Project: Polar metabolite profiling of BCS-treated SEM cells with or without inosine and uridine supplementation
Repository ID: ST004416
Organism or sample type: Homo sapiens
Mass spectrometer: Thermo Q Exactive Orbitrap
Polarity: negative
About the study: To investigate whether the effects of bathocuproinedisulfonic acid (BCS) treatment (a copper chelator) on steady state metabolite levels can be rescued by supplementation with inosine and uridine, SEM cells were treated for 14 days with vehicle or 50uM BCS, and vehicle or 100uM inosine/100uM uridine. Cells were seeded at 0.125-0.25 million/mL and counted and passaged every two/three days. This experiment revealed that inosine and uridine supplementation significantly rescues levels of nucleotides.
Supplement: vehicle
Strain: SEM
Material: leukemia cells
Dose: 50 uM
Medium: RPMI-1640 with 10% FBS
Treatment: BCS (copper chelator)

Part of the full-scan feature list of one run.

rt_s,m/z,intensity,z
133,212.076,1.3e6,-
133,129.094,1.1e6,-
133,378.811,8.3e5,-
133,422.766,7.8e5,-
133,205.160,7.7e5,-
133,254.698,5.1e5,-
133,871.594,4.3e5,-
133,423.219,3.8e5,-
133,185.119,3.5e5,-
133,401.267,3.0e5,-
133,199.135,2.1e5,-
133,110.026,1.9e5,-
135,171.104,1.0e6,-
135,340.203,3.5e5,-
135,219.176,2.3e5,-
135,153.947,2.2e5,-
136,102.056,5.2e5,-
136,654.303,4.8e5,-
136,346.050,4.0e5,-
137,214.146,1.4e6,-
137,276.011,9.3e5,2
137,241.145,7.5e5,-
137,765.530,4.6e5,-
137,121.078,3.3e5,-
137,241.085,2.8e5,-
137,201.114,2.6e5,-
137,183.103,2.4e5,-
138,313.250,5.8e5,-
138,157.088,4.6e5,-
138,416.947,4.5e5,-
138,786.533,3.6e5,-
138,163.078,2.3e5,-
138,327.180,2.2e5,-
138,115.005,2.2e5,-
138,275.006,1.4e5,-
139,115.078,1.1e6,-
139,438.991,6.5e5,-
139,173.119,4.7e5,-
139,153.993,4.6e5,-
139,258.171,4.3e5,-
139,277.010,3.6e5,-
139,277.991,3.1e5,-
139,191.021,2.4e5,-
139,242.007,2.1e5,-
139,127.005,1.8e5,-
140,243.160,3.8e5,-
140,842.560,3.6e5,-
140,395.000,3.0e5,-
140,154.982,2.6e5,-
141,274.003,1.4e6,-
141,396.960,1.3e6,-
141,121.042,8.6e5,-
141,285.218,5.3e5,-
141,96.960,3.9e5,-
141,185.083,3.2e5,-
141,98.025,3.1e5,-
141,379.046,3.0e5,-
141,348.037,1.8e5,-
141,269.212,1.8e5,-
143,260.035,6.9e5,-
143,149.037,3.8e5,-
143,117.021,3.8e5,-
143,207.013,3.7e5,-
143,202.109,3.4e5,-
143,200.003,2.7e5,-
143,153.024,2.5e5,-
143,309.102,1.8e5,-
144,125.989,9.6e5,-
144,201.973,4.7e5,-
144,206.005,4.3e5,-
144,200.130,3.2e5,-
144,423.051,2.5e5,-
144,838.563,2.2e5,-
144,165.020,1.6e5,-
144,71.889,1.3e5,-
145,661.056,1.5e6,1
145,161.037,1.4e6,-
145,199.976,1.3e6,-
145,192.013,1.2e6,-
145,165.068,6.8e5,-
145,141.984,6.4e5,-
145,126.997,3.1e5,-
145,872.604,2.5e5,-
145,503.980,2.5e5,-
145,199.983,2.0e5,-
145,136.042,1.6e5,-
146,277.029,7.3e5,-
146,237.052,6.9e5,-
146,279.992,5.9e5,-
146,623.981,4.2e5,-
146,87.009,2.4e5,-
146,101.025,1.5e5,-
146,159.104,1.4e5,-
146,79.956,1.3e5,-
147,80.965,1.3e6,-
147,378.959,2.2e5,-
147,143.981,1.6e5,-
147,197.083,1.3e5,-
147,461.041,1.2e5,-
147,213.187,1.1e5,-
